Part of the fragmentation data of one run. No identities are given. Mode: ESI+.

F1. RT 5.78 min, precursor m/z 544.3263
strong (>30%): 184.0731
medium (5-30%): 104.1054 146.9805 339.2888 485.2641
weak (<5%): 124.9999 185.0752 240.1004 258.1104 340.2937 486.2718 528.3447

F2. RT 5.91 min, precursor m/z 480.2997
strong (>30%): 339.2911
medium (5-30%): 155.0095 308.2968 340.2936
weak (<5%): 97.0989 98.9833 121.0982 135.1167 247.2451 265.2552 309.2978 341.3004

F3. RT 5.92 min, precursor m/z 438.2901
strong (>30%): 266.2859 267.2887
medium (5-30%): 97.1046 155.0081 284.2974 319.2300 337.2099 339.2250 357.2294 420.2835
weak (<5%): 98.0385 123.1154 207.0690 228.9801

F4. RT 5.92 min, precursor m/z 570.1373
strong (>30%): 184.0753 475.2159
medium (5-30%): 104.1062 136.9322 172.9534 185.0788 190.9592 228.9794 261.9110 263.9150 269.9730 339.2149 455.9824 457.2040 476.2203 478.0025 493.2399 540.0114

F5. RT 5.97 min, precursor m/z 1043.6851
strong (>30%): 184.0725 522.3539
medium (5-30%): 104.1049 504.3434 523.3566 524.3578 1043.6973
weak (<5%): 105.1096 185.0761 485.2538 505.3459 536.3704 544.3373

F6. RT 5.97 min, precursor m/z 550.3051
strong (>30%): 184.0725
medium (5-30%): 104.1050 124.9990 163.0145 185.0766 214.9380 240.1008 256.0124 504.3403 505.3448 520.2545 522.3625 523.3702
weak (<5%): 121.1016 203.0199 355.1863 524.2405 547.3558

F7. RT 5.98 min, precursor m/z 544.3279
strong (>30%): 104.1057 184.0723 485.2634
medium (5-30%): 146.9806 339.2892 486.2683
weak (<5%): 86.0944 124.9998 176.9923 216.9784 240.1002 339.2234 340.2892 441.2380 475.2136 487.2620 504.3433 505.3477

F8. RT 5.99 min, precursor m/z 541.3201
strong (>30%): 104.1052 485.2626
medium (5-30%): 146.9804 184.0724 216.9811 240.0999 339.2187 339.2879 475.2143 486.2665 504.3437 505.3465
weak (<5%): 124.9985 254.9939 340.2933 441.2390 445.2050 504.2794

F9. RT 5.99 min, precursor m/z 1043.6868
strong (>30%): 522.3545
medium (5-30%): 104.1051 184.0726 504.3444 523.3574 1043.7010
weak (<5%): 524.3612

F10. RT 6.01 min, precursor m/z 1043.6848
strong (>30%): 522.3546
medium (5-30%): 104.1057 184.0727 504.3441 523.3585
weak (<5%): 524.3605

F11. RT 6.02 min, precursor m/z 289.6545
strong (>30%): 184.0719 188.9252 214.9403 256.0029
medium (5-30%): 104.1035 124.9982 149.0086 196.9282 212.9437 231.9293 232.9590 237.9913 240.1001 252.9568 254.0097 258.0013 272.9924 274.0111

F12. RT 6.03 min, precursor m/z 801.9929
strong (>30%): 104.1056 485.2628 544.3386
medium (5-30%): 184.0732 339.2929 475.2040 486.2692 504.3412 522.3539
weak (<5%): 86.0951 146.9754 240.1034 445.2741 505.3427 523.3724 545.3389 560.3085 581.1965

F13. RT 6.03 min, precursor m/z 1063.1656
strong (>30%): 104.1055 485.2636 544.3366
medium (5-30%): 486.2670 545.3442
weak (<5%): 86.0951 536.3749 546.3510

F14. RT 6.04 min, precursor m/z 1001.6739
strong (>30%): 104.1061 184.0733 480.3436 522.3555 544.3377
medium (5-30%): 481.3485 482.3617 485.2568 502.3301 504.3436 522.2938 523.3557 545.3423
weak (<5%): 240.1050 340.2948 524.3505 536.3756 549.3040

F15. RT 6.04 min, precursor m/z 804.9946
strong (>30%): 104.1068 485.2625 544.3369
medium (5-30%): 86.0970 184.0700 206.0589 339.2823 486.2798 504.3499 522.3577 545.3418
weak (<5%): 332.0705 475.2276 523.3604 579.3622 581.1918 622.0195

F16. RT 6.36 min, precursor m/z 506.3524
strong (>30%): 104.1054 184.0719
medium (5-30%): 86.0951 124.9974 181.0264 240.1019 506.3597
weak (<5%): 166.0575 185.0742 241.1010 339.2163 451.2010 490.3730

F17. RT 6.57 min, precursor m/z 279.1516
strong (>30%): 149.0224
medium (5-30%): 121.0280 150.0277 275.1528
weak (<5%): 105.0764 120.8395 124.9947 151.0271 185.0119 193.0768 201.0506 202.0460 219.0601

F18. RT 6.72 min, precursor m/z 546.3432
strong (>30%): 146.9819 341.3047 487.2842
medium (5-30%): 89.0572 104.1064 109.1003 184.0731 240.1045 285.2739 342.3063 344.3078 395.0742 488.2833 489.2983

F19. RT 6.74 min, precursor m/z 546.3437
strong (>30%): 146.9803 341.3047 487.2809
medium (5-30%): 104.1056 184.0713 240.0881 342.3055 488.2845 546.3491
weak (<5%): 86.0930 95.0810 125.0010 147.9875 164.9922 267.2623 343.3129 363.2864

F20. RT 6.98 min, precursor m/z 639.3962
strong (>30%): 86.0983 315.0168 325.0368 326.0469 347.1808 506.3555 513.2828 553.2919 602.0255 619.2925 622.0371

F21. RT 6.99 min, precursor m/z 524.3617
strong (>30%): 184.0725
medium (5-30%): 104.1053 185.0759
weak (<5%): 86.0946 124.9985 258.1104 341.3043 506.3595

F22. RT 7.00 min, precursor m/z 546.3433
strong (>30%): 104.1053 487.2791
medium (5-30%): 146.9812 341.3036 488.2821 506.3615
weak (<5%): 86.0956 105.1078 184.0724 216.9779 240.0966 342.3062 443.2516 489.2864 507.3582

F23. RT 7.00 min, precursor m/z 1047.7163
strong (>30%): 524.3701
medium (5-30%): 104.1052 184.0727 525.3741
weak (<5%): 506.3593 526.3741

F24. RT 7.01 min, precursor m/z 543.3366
strong (>30%): 104.1053 487.2788
medium (5-30%): 146.9810 184.0727 216.9796 240.0984 341.3047 477.2300 488.2787 506.3604 507.3625
weak (<5%): 198.9675 228.9792 334.9599 342.3064 359.2485 503.2489 506.2964

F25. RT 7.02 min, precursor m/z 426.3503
strong (>30%): 85.0263 144.0997 367.2817
medium (5-30%): 83.0844 95.0886 97.0680 107.0832 109.1014 121.0986 129.0763 135.1171 153.1260 184.0717 247.2402 265.2506 283.1963 297.2064 324.3278

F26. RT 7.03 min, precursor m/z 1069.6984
strong (>30%): 104.1057 487.2799 546.3535
medium (5-30%): 488.2833 547.3563 548.3576 1069.7069
weak (<5%): 105.1081 184.0753 524.3688 538.3933

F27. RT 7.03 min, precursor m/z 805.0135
strong (>30%): 104.1060 184.0747 487.2775
medium (5-30%): 198.0967 240.0995 341.3088 503.2412 506.3574 507.3722 513.8156 524.3786 538.3882 543.3528 546.3516 547.3552
weak (<5%): 193.0762 274.9995 510.7660

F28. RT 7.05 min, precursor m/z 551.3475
strong (>30%): 184.0731 551.3547
medium (5-30%): 104.1061
weak (<5%): 102.0896 185.0814 223.9920 240.0963 255.9971 256.0190 285.0087 300.0199 302.0255 481.1932 506.3167 506.3578 524.2650 524.3683 539.2644

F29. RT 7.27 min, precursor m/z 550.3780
strong (>30%): 184.0721
medium (5-30%): 104.1060 105.1092 185.0761 367.3172 494.0033 550.3847
weak (<5%): 86.0818 86.0945 124.9986 157.0146 219.2135 354.0907 532.3785

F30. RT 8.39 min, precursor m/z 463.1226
strong (>30%): 223.0634 225.0432 299.0623
medium (5-30%): 207.0330 224.0661 226.0442 227.0415 265.0190 281.0513 283.0338 285.0103 286.0092 300.0615 301.0623 355.0674
weak (<5%): 167.0564 266.9930 297.0900

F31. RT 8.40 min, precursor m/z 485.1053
strong (>30%): 485.1125
medium (5-30%): 223.0602 225.0553 227.0434 301.0593
weak (<5%): 123.0309 202.0676 226.0590 299.0588 300.0676 302.0626

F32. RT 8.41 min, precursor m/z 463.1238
strong (>30%): 223.0634 225.0425 299.0613
medium (5-30%): 167.0565 207.0318 224.0630 226.0426 227.0350 267.0011 281.0519 283.0307 285.0107 300.0618 301.0573 355.0741
weak (<5%): 284.0332 286.0059 303.0189

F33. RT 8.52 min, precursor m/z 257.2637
strong (>30%): 102.0898 115.9640 225.8871 228.8959 235.8916 249.8538 257.2653
medium (5-30%): 190.9115 192.9090

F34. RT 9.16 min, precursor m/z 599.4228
strong (>30%): 337.2035
medium (5-30%): 319.1948 338.2112 355.2165
weak (<5%): 320.1969 339.2000 356.2259 360.2205

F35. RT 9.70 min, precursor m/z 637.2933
strong (>30%): 337.0231 393.0873 525.1831 581.2427 582.2469
medium (5-30%): 147.1162 239.0428 394.0855 469.1206 526.1833 581.1567 583.2518
weak (<5%): 133.0987 161.1306 227.0503 295.1092 338.0316 355.0366

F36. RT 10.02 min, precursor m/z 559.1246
strong (>30%): 559.1287
medium (5-30%): 184.8880 223.0676 301.0670 357.0782 358.0680
weak (<5%): 95.0848 224.0695 299.0545

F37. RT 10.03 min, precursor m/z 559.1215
strong (>30%): 223.0607 224.0679 225.0494 227.0438 228.0465 285.0068 286.0054 287.0082 299.0598 300.0591 301.0591 302.0652 356.0683 357.0710 358.0676
medium (5-30%): 209.0265 226.0467 355.0616

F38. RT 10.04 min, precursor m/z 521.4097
strong (>30%): 167.0548 299.0602
medium (5-30%): 91.0534 149.0431 150.0496 161.1357 169.0499 184.0674 225.0432 258.1063 281.0510 282.0587 300.0559 301.0573 344.9726 359.0257 415.0377 416.0369

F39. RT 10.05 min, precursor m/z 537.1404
strong (>30%): 223.0623 225.0430 285.0099 299.0621 355.0690 356.0683
medium (5-30%): 167.0577 224.0660 226.0439 227.0391 266.9989 281.0505 286.0103 287.0089 300.0614 301.0561 303.0189 357.0689

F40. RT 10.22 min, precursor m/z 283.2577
strong (>30%): 81.0701 93.0691 107.0847 109.0960 111.1142 121.0988 135.1153 136.1211 149.1297 163.1442 210.8846 228.2291 228.8895 233.8972 251.9113
medium (5-30%): 97.0627 125.0942 186.1839

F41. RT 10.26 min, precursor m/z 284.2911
strong (>30%): 284.2937
medium (5-30%): 102.0925 107.0821 109.0965 135.1151 228.8959 230.8890 246.9068
weak (<5%): 95.0848 115.9657 116.1042 117.9612 133.9745 153.1244 172.9906 228.2299 233.9030 257.8853

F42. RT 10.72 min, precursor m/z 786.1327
strong (>30%): 184.0732
weak (<5%): 86.0918 146.9850 185.0795 279.1599 375.1021 615.4557

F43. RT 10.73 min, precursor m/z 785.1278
strong (>30%): 184.0732
weak (<5%): 124.9992 137.0627 184.8938 185.0733

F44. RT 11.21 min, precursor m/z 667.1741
strong (>30%): 631.1636
medium (5-30%): 109.1023 439.2049 495.2749 496.2695 543.1592 573.1476 592.1502 622.0289 624.1627 625.1652 631.0825 632.1591 633.1810 635.1599 636.1467 640.1887 663.1663

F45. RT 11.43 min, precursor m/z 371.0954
strong (>30%): 285.0106 299.0607
medium (5-30%): 149.0478 167.0605 169.0295 225.0410 267.0020 267.9974 268.9767 269.9757 281.0491 283.0367 286.0092 287.0030 300.0656 303.0173 355.0655
weak (<5%): 305.0213

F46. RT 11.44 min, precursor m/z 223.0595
strong (>30%): 132.9580 169.0333 191.0003 207.0317 208.0329 209.0133
medium (5-30%): 114.9466 137.9623 151.0260 155.9740 162.9709 171.0098 173.0089 192.0014 196.9754 198.9944 210.0098 211.0048

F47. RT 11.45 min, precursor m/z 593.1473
strong (>30%): 167.0549 239.0940 285.0089 286.0104 299.0632 355.0718 356.0701 418.9973
medium (5-30%): 168.0557 221.0846 240.0954 267.0034 281.0488 283.2594 287.0039 303.0192 357.0660 420.9919

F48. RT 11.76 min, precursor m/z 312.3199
strong (>30%): 312.3238
medium (5-30%): 102.0884 116.1074 187.1123 236.8757

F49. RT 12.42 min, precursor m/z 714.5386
strong (>30%): 262.2523
medium (5-30%): 233.2303 245.2202 250.2534 262.2134 263.2568 280.2628 516.4777 518.4913 534.4846 604.5416
weak (<5%): 107.0843 184.0728 209.0777 219.2207 254.2452 281.2603 302.8164

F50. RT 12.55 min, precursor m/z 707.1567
strong (>30%): 134.9806 184.0741 224.0656 225.0404 357.0691 551.3306 593.4522 594.4625 597.4929 663.4597 705.4340
medium (5-30%): 181.0819 185.0726 227.0324 295.1595 299.0555 355.0712 495.2738

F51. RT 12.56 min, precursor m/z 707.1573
strong (>30%): 134.9814 167.0546 285.0121 287.0015 299.0639 300.0631 301.0598 343.0175 355.0688 356.0671 357.0670 358.0651 359.0343 361.0255 551.3252 593.4546 597.4866 607.4014

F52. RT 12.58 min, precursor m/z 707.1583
strong (>30%): 223.0621 225.0588 285.0121 287.0074 299.0605 300.0630 301.0607 355.0703 356.0682 357.0670 358.0680 361.0263
medium (5-30%): 224.0618 359.0301 360.0260 362.0278 431.0867 593.4536

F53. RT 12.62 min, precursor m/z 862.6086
strong (>30%): 264.2682 520.5099
medium (5-30%): 252.2662 265.2721 282.2810 502.5000 521.5167
weak (<5%): 253.2709 256.2630 283.2815 490.4970 491.5075 503.5024 504.5119 522.4990 844.6146 845.6212

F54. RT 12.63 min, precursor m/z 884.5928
strong (>30%): 460.0536 494.3210

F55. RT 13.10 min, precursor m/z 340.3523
strong (>30%): 86.0588 95.0833 97.0983 101.0817 101.1142 107.0829 109.0967 114.0932 121.1001 135.1161 149.1313 163.1431 165.0500 226.2159 235.0966 256.2629 296.3284 323.2543

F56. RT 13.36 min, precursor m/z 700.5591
strong (>30%): 184.0725 264.2684
medium (5-30%): 252.2645 265.2703 266.2814 282.2773 520.5009 521.5142
weak (<5%): 125.0006 185.0762 256.2645 283.2850 284.8080 502.5015 504.5081 571.4709 575.4921 682.5688

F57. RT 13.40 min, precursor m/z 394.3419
strong (>30%): 394.3455
medium (5-30%): 134.0961 251.1702 322.2534

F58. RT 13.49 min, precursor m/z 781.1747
strong (>30%): 223.0640 225.0535 285.0159 299.0612 300.0645 301.0559 355.0653 356.0721 357.0673 359.0275 361.0263 371.1018
medium (5-30%): 284.8167 358.0716 360.0271 373.0770 374.1038 432.0800

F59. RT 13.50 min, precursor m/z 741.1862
strong (>30%): 167.0543 299.0612 359.0274
medium (5-30%): 149.0439 168.0553 225.0435 239.0946 281.0511 285.0114 300.0619 301.0608 341.0176 344.9777 355.0693 360.0334 361.0282 415.0353 416.0371

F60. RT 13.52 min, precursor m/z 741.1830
strong (>30%): 167.0546 239.0940 299.0619 359.0274
medium (5-30%): 149.0442 225.0423 240.0998 281.0504 285.0108 300.0617 301.0576 344.9771 355.0696 360.0305 361.0271 415.0340 416.0351 429.0870

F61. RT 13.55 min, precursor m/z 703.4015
strong (>30%): 184.0728 671.3858 672.3909 703.4095
medium (5-30%): 228.1465 441.2118 483.2334 497.2817 501.2365 593.4600 645.3657 646.3770 647.3597 670.3691 673.3932 685.3970 689.4048 701.4164

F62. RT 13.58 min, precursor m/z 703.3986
strong (>30%): 671.3817 672.3807 703.4058
medium (5-30%): 134.9815 184.0715 228.1461 483.2254 497.2797 498.2860 593.4514 645.3676 646.3636 647.3492 673.3859 685.3956 689.3920 690.3976 701.4166

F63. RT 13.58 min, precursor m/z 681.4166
strong (>30%): 481.2130 513.2399 514.2434 537.2702 569.3033 625.3620
medium (5-30%): 425.1483 439.1989 482.2221 495.2688 496.2788 535.2912 538.2823 570.3073 571.4613 591.3588 594.3413 626.3651

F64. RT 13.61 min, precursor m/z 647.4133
strong (>30%): 647.4219
medium (5-30%): 423.1694 479.2288 535.3019 536.2894 591.3559 592.3726
weak (<5%): 367.1057 377.1530 480.2309 481.2031 481.2340 536.3253 645.4703 645.5439

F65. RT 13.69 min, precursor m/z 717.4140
strong (>30%): 497.2862 669.4053 670.4030 702.4000 703.4034
medium (5-30%): 228.1519 402.2915 416.3015 441.2204 481.2522 498.2882 655.3877 671.4121 672.4128 687.4136 688.4146 704.4099 715.5304

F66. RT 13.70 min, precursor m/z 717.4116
strong (>30%): 669.4030 670.4086 702.3997 703.4052
medium (5-30%): 228.1502 402.2863 416.3053 441.2184 481.2437 497.2783 498.2854 514.2403 671.4165 687.4118 688.4211 704.4080
weak (<5%): 417.3067 613.3577

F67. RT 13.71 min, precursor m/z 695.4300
strong (>30%): 479.2330 535.2956 591.3594 592.3619 647.4214 648.4250
medium (5-30%): 403.2021 423.1734 453.1796 480.2375 509.2467 536.3005 537.3073 565.3021 593.3666 649.4208
weak (<5%): 303.0808 639.3788

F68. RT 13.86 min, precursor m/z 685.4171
strong (>30%): 117.9575 121.0996 169.0318 193.0835 317.2463 571.4655 572.4772

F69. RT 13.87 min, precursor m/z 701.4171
strong (>30%): 184.0721 313.2695 571.4729 573.4821 574.4835 575.4957 593.4523 671.3983
medium (5-30%): 107.0809 196.0736 239.2348 261.2237 551.3225 615.2631

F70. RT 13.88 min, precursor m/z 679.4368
strong (>30%): 493.2495 549.3110 550.3141 605.3792 606.3810 661.4376
medium (5-30%): 437.1878 439.2002 494.2552 495.2664 496.2720 507.2742 511.2586 549.2548 551.3348 607.3903 662.4380 677.4763

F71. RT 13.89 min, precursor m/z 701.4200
strong (>30%): 701.4295
weak (<5%): 107.0847 149.1334 177.1255 183.0422 184.0724 313.2790 318.2484 357.2722 573.5007 574.4946 647.3359 671.3837 699.4053

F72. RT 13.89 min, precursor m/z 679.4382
strong (>30%): 493.2507 549.3123 605.3743 606.3774 661.4369
medium (5-30%): 437.1870 439.2025 494.2564 495.2618 496.2735 511.2566 550.3181 551.3237 567.3248 607.3823 623.3893 662.4467 663.4417

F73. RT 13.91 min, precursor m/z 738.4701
strong (>30%): 511.2589 567.3232 568.3354 623.3835 624.3874 679.4535
medium (5-30%): 121.1001 383.1516 439.2039 493.2478 495.2623 496.2674 512.2548 551.3364 567.2045 585.3368 625.3809 680.4517

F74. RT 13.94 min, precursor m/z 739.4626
strong (>30%): 495.2672 511.2610 567.3225 568.3259 623.3806 624.3877 679.4464
medium (5-30%): 383.1414 439.2028 455.1945 493.2557 496.2687 512.2611 549.3126 551.3253 552.3351 625.3918 680.4498

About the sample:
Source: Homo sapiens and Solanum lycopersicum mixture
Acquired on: maXis
Preparation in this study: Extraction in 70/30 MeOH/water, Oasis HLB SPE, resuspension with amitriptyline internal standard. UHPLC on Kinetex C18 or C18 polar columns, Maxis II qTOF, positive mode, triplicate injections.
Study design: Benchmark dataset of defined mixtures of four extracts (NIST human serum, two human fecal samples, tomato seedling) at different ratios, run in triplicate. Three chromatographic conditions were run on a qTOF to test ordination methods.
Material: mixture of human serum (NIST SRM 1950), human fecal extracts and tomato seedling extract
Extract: 70/30 methanol/water, SPE Oasis HLB
Serum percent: 100
Study: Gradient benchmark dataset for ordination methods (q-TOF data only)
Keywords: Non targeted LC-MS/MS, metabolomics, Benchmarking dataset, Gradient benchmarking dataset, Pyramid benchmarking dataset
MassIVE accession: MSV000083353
